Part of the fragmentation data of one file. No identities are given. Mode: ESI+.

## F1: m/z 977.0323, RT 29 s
415.255; 75 / 441.273; 81 / 458.296; 100 / 485.296; 83 / 502.320; 93 / 503.311; 86 / 546.351; 62 / 547.334; 85 / 573.348; 52 / 590.384; 48 / 635.398; 68 / 661.389; 55 / 679.417; 59 / 766.480; 46 / 810.510; 65 / 811.516; 61 / 826.965; 60 / 832.187; 63 / 876.555; 55 / 899.551; 91 / 943.596; 56 / 960.592; 87

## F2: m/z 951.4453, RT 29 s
414.268; 34 / 415.255; 66 / 441.269; 98 / 458.293; 56 / 459.285; 56 / 485.295; 47 / 527.312; 35 / 529.329; 33 / 591.363; 34 / 696.434; 40 / 760.059; 33 / 766.478; 36 / 784.487; 56 / 793.489; 41 / 810.517; 45 / 811.863; 39 / 854.527; 38 / 855.528; 57 / 856.527; 36 / 898.544; 37 / 916.576; 100 / 935.485; 40

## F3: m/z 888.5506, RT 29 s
415.255; 100 / 432.283; 19 / 441.271; 31 / 459.283; 31 / 472.277; 20 / 485.294; 35 / 502.322; 22 / 529.323; 35 / 546.347; 33 / 547.333; 28 / 576.700; 18 / 605.386; 18 / 635.388; 65 / 661.405; 21 / 679.412; 26 / 722.461; 30 / 723.445; 21 / 767.483; 43 / 812.504; 22 / 853.526; 25 / 855.530; 31 / 872.536; 34

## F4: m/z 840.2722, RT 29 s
415.256; 44 / 441.269; 67 / 503.314; 37 / 547.335; 41 / 564.055; 34 / 579.102; 39 / 591.358; 100 / 652.411; 39 / 694.752; 34 / 696.435; 42 / 714.163; 33 / 740.462; 37 / 747.245; 35 / 748.666; 32 / 779.854; 34

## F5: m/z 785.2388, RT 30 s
415.258; 47 / 437.653; 30 / 441.270; 50 / 459.283; 100 / 503.305; 31 / 547.337; 34 / 591.355; 32 / 635.395; 35 / 679.433; 34 / 692.982; 29 / 696.437; 28 / 722.452; 36 / 723.447; 36 / 767.470; 37

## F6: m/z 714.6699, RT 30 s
415.253; 54 / 416.259; 43 / 441.271; 44 / 459.278; 100 / 503.307; 65 / 547.335; 71 / 548.345; 29 / 564.356; 33 / 591.361; 49 / 619.381; 35 / 635.389; 51 / 652.414; 33 / 679.418; 43

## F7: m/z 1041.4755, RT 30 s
415.257; 46 / 441.271; 84 / 458.297; 32 / 459.281; 33 / 485.297; 47 / 502.322; 29 / 529.326; 30 / 546.352; 27 / 547.334; 30 / 573.352; 50 / 617.375; 30 / 661.400; 29 / 679.413; 34 / 752.463; 29 / 766.482; 38 / 854.536; 100 / 908.567; 27 / 986.607; 37 / 987.608; 48 / 1004.624; 39 / 1009.144; 30 / 1031.626; 39

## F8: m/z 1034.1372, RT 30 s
414.269; 47 / 441.271; 100 / 458.296; 37 / 459.284; 44 / 485.296; 48 / 529.328; 47 / 547.340; 32 / 573.351; 84 / 591.371; 47 / 661.406; 43 / 722.457; 35 / 766.479; 38 / 828.515; 43 / 855.519; 47 / 898.555; 38 / 899.571; 42 / 916.565; 47 / 943.591; 36 / 960.593; 86 / 986.613; 41 / 987.605; 87 / 1031.624; 35

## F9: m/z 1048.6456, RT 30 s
414.272; 42 / 415.257; 37 / 441.269; 85 / 485.298; 60 / 502.329; 37 / 518.321; 33 / 529.331; 32 / 547.339; 31 / 573.350; 38 / 591.370; 43 / 722.460; 42 / 740.463; 39 / 854.534; 32 / 855.529; 40 / 898.560; 42 / 916.573; 47 / 942.587; 100 / 960.599; 37 / 964.616; 33 / 1009.108; 37 / 1013.622; 33 / 1030.638; 44

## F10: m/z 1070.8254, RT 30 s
414.273; 37 / 441.273; 100 / 476.314; 27 / 485.295; 35 / 527.304; 34 / 547.341; 25 / 573.355; 42 / 590.373; 37 / 591.363; 28 / 678.426; 27 / 679.425; 33 / 696.438; 30 / 705.435; 33 / 811.498; 37 / 855.511; 29 / 861.675; 24 / 872.553; 23 / 898.570; 26 / 960.592; 29 / 986.610; 47 / 1004.622; 35 / 1031.629; 37

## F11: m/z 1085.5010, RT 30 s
441.271; 71 / 458.296; 79 / 459.279; 71 / 485.294; 69 / 529.322; 84 / 547.341; 70 / 617.376; 51 / 661.412; 80 / 705.424; 54 / 722.446; 51 / 764.486; 73 / 767.481; 70 / 810.508; 59 / 854.518; 59 / 864.832; 49 / 899.547; 70 / 986.611; 94 / 987.599; 58 / 1004.627; 69 / 1074.680; 100 / 1075.659; 68 / 1085.503; 65

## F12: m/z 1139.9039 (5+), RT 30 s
397.246; 94 / 417.322; 59 / 433.537; 63 / 458.296; 88 / 489.299; 65 / 1081.673; 100 / 1202.313; 73 / 1332.762; 82 / 1500.691; 78 / 1831.924; 91 / 1893.304; 82 / 2409.131; 87 / 4102.081; 96

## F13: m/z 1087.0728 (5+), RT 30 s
397.245; 98 / 495.794; 71 / 545.286; 73 / 934.141; 76 / 1065.143; 82 / 1285.784; 98 / 2841.067; 100

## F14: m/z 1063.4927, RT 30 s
414.271; 89 / 441.269; 76 / 458.296; 59 / 485.297; 100 / 502.328; 58 / 529.324; 95 / 590.375; 61 / 617.378; 67 / 635.393; 83 / 661.407; 75 / 696.773; 53 / 722.449; 53 / 750.460; 66 / 855.521; 74 / 943.589; 76 / 960.593; 93 / 1048.637; 79

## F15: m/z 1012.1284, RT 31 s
414.271; 57 / 441.269; 100 / 442.279; 53 / 448.871; 43 / 458.294; 59 / 459.282; 89 / 485.294; 86 / 487.309; 53 / 502.322; 51 / 525.872; 44 / 529.324; 70 / 590.372; 65 / 622.111; 57 / 628.153; 55 / 679.411; 46 / 810.515; 58 / 855.525; 71 / 873.551; 57 / 916.556; 75 / 924.776; 56 / 1004.612; 73

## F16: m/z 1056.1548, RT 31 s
415.253; 35 / 441.267; 93 / 458.295; 31 / 485.295; 31 / 502.322; 63 / 529.324; 59 / 547.339; 33 / 564.350; 32 / 573.351; 46 / 608.379; 37 / 617.379; 38 / 634.398; 30 / 657.517; 31 / 679.415; 35 / 764.337; 30 / 766.489; 40 / 788.494; 29 / 810.514; 46 / 811.496; 41 / 828.529; 31 / 942.581; 100 / 1030.638; 60

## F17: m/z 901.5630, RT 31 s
414.268; 41 / 415.258; 41 / 441.272; 100 / 458.297; 32 / 459.284; 60 / 485.299; 52 / 503.312; 34 / 529.325; 54 / 565.133; 26 / 591.365; 51 / 634.399; 35 / 635.394; 44 / 679.421; 35 / 723.449; 42 / 740.463; 38 / 766.489; 33 / 767.462; 53 / 784.496; 40 / 811.488; 40 / 899.551; 50

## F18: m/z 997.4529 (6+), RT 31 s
415.255; 29 / 441.268; 100 / 459.281; 45 / 471.933; 31 / 540.474; 36 / 591.367; 30 / 592.361; 32 / 767.470; 34 / 1074.654; 44 / 1216.221; 45 / 1251.753; 60 / 1312.771; 46 / 1444.898; 38 / 2254.292; 47 / 2536.791; 41 / 2858.543; 41 / 2954.074; 49

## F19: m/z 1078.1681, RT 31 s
439.252; 42 / 459.281; 60 / 472.674; 51 / 485.297; 56 / 617.369; 53 / 723.448; 66 / 735.360; 54 / 960.576; 61 / 987.605; 83 / 1000.041; 55 / 1031.627; 64 / 1074.005; 60 / 1074.684; 100

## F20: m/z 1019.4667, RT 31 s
415.256; 70 / 441.269; 81 / 450.383; 51 / 485.297; 100 / 662.211; 65 / 676.599; 71 / 782.903; 78 / 823.579; 70 / 824.459; 68 / 855.524; 73 / 861.047; 73

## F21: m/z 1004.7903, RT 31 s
441.277; 80 / 445.258; 65 / 472.588; 76 / 475.072; 72 / 547.338; 93 / 872.547; 90 / 898.568; 100 / 987.618; 91

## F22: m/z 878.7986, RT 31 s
591.366; 100

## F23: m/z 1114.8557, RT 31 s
414.270; 67 / 441.271; 87 / 466.118; 68 / 899.546; 100 / 949.585; 79 / 1061.266; 75 / 1098.223; 73

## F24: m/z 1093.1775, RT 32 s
441.266; 85 / 480.562; 57 / 766.478; 78 / 810.507; 100 / 890.945; 80 / 1004.613; 76 / 1052.597; 69

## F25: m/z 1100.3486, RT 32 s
414.268; 56 / 441.271; 73 / 493.005; 60 / 508.226; 57 / 546.351; 61 / 766.482; 65 / 855.532; 100 / 898.551; 98

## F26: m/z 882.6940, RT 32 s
450.289; 61 / 591.354; 86 / 767.495; 100 / 810.519; 90

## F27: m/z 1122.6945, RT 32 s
441.269; 100 / 458.299; 78 / 608.383; 53 / 609.763; 52 / 943.598; 68 / 960.588; 63 / 987.602; 67

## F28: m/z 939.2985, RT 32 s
503.308; 74 / 540.014; 79 / 541.074; 66 / 581.968; 91 / 635.394; 100

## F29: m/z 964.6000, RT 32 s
409.786; 80 / 512.216; 100 / 735.401; 89

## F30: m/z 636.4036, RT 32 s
415.256; 70 / 441.269; 67 / 448.780; 48 / 459.279; 95 / 503.309; 100 / 545.955; 47 / 546.349; 67 / 547.336; 59

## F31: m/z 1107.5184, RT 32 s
503.382; 72 / 584.675; 62 / 640.242; 74 / 1107.530; 100

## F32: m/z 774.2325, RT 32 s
426.019; 99 / 515.874; 98 / 590.443; 99 / 763.750; 100

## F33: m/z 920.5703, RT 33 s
543.049; 85 / 550.653; 92 / 551.471; 100

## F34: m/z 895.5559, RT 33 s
406.072; 80 / 459.284; 100 / 538.958; 77 / 620.940; 81

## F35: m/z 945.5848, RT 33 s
724.168; 100

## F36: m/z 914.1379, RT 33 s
541.842; 90 / 815.974; 100 / 820.872; 93

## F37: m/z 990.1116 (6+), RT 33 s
459.288; 71 / 486.299; 62 / 540.760; 62 / 1424.231; 72 / 1590.482; 68 / 2064.667; 83 / 3927.674; 95 / 5425.118; 100

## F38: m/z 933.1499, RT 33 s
681.101; 100

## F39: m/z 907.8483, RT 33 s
495.923; 86 / 551.464; 82 / 664.669; 100 / 725.108; 91 / 856.099; 89 / 896.366; 96

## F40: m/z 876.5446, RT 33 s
480.284; 99 / 543.243; 100 / 796.518; 100

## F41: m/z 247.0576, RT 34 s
81.976; 8 / 85.028; 100 / 86.032; 49 / 98.985; 32 / 129.075; 9 / 173.022; 18 / 186.911; 31 / 188.099; 54 / 215.891; 9

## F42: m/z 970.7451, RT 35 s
631.288; 100 / 773.228; 98

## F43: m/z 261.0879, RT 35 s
57.057; 1 / 80.948; 9 / 82.945; 27 / 104.107; 3 / 104.993; 5 / 105.110; 8 / 140.904; 2 / 142.901; 2 / 164.930; 2 / 167.083; 1 / 199.977; 1 / 200.858; 1 / 220.020; 9 / 222.889; 1 / 261.088; 100

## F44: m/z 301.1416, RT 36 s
56.979; 2 / 96.922; 31 / 134.019; 3 / 140.068; 4 / 164.029; 3 / 164.931; 38 / 165.032; 4 / 169.987; 3 / 176.030; 10 / 176.066; 11 / 186.912; 81 / 204.923; 5 / 254.899; 46 / 301.141; 100

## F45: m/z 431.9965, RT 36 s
90.977; 11 / 133.086; 2 / 158.964; 15 / 159.968; 8 / 160.035; 6 / 169.986; 13 / 226.951; 18 / 227.955; 16 / 228.037; 5 / 237.973; 3 / 296.025; 2 / 374.037; 100

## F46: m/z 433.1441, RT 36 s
84.057; 6 / 90.977; 47 / 104.107; 31 / 112.896; 5 / 122.989; 6 / 135.175; 6 / 158.964; 56 / 160.969; 19 / 169.986; 10 / 198.974; 7 / 214.007; 9 / 221.019; 22 / 226.952; 63 / 228.956; 48 / 229.981; 22 / 280.092; 100 / 297.969; 12 / 318.800; 7 / 328.852; 7 / 374.038; 54 / 375.040; 86 / 376.035; 7

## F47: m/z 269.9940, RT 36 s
134.019; 100

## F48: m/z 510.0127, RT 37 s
169.986; 7 / 237.973; 7 / 305.960; 10 / 374.037; 100 / 396.019; 16

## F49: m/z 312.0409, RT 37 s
134.019; 2 / 164.930; 10 / 168.963; 2 / 176.009; 6 / 176.029; 22 / 176.041; 24 / 176.066; 100 / 184.938; 10 / 186.913; 3 / 228.038; 4 / 244.011; 13 / 244.871; 8

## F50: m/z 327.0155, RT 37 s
106.951; 2 / 122.925; 26 / 180.904; 2 / 191.040; 100

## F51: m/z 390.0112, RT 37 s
59.923; 1 / 72.945; 1 / 130.106; 1 / 185.960; 7 / 186.912; 3 / 206.055; 6 / 207.060; 3 / 210.050; 2 / 254.900; 17 / 264.082; 10 / 297.022; 2 / 304.834; 2 / 344.828; 2 / 390.011; 100

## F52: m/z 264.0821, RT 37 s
86.096; 1 / 86.935; 1 / 104.085; 1 / 104.092; 1 / 112.015; 1 / 112.896; 5 / 134.019; 25 / 135.977; 1 / 146.982; 7 / 162.014; 1 / 164.930; 5 / 168.964; 12 / 190.009; 4 / 196.878; 1 / 206.055; 34 / 216.060; 6 / 228.037; 16 / 246.071; 20 / 264.082; 100

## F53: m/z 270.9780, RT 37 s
135.003; 100 / 186.912; 7 / 202.886; 72 / 220.896; 21

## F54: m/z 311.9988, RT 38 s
86.096; 4 / 164.930; 11 / 168.964; 19 / 176.008; 7 / 176.029; 5 / 176.043; 10 / 176.066; 39 / 184.938; 85 / 206.920; 3 / 228.037; 27 / 244.011; 100 / 252.925; 4 / 311.999; 5

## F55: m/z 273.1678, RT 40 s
156.042; 1 / 273.167; 100

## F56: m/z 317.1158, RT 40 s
53.039; 6 / 54.910; 6 / 58.060; 6 / 89.993; 7 / 112.896; 8 / 168.963; 27 / 180.904; 100 / 196.878; 61 / 202.886; 31 / 219.084; 7 / 228.037; 45 / 270.872; 22

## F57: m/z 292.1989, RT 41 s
118.086; 100 / 175.119; 60 / 292.198; 2

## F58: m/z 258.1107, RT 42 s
104.107; 100 / 125.000; 3 / 184.073; 4 / 258.111; 42

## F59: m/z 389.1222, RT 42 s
86.096; 4 / 104.107; 46 / 146.982; 10 / 206.055; 100 / 389.122; 8

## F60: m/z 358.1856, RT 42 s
175.119; 7 / 184.073; 100

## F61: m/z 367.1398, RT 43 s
104.107; 50 / 184.073; 100 / 367.139; 11

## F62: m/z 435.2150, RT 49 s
89.891; 7 / 127.161; 8 / 300.979; 8 / 435.213; 100

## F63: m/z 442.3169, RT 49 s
51.871; 41 / 61.696; 45 / 91.367; 86 / 285.134; 100 / 341.196; 61

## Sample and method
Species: Homo sapiens
Mass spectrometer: Thermo Q Exactive Orbitrap
Study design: Lipidomics of prostate cancer 22Rv1 cells comparing control with two CRISPR knockouts of THEM6, a gene linked to treatment resistance and lipid homeostasis. Each cell line was extracted in three biological replicates with three technical injections each.
Preparation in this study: Monophasic extraction from cell plates with butanol-methanol 1:1; reversed-phase Acquity CSH C18 (100 x 2.1 mm, 1.7 um) LC, Thermo Q Exactive Orbitrap, positive mode.
This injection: genotype: THEM6 knockout 2 (CRISPR); strain: 22Rv1; material: prostate cancer cells; extract: butanol-methanol 1:1
Study: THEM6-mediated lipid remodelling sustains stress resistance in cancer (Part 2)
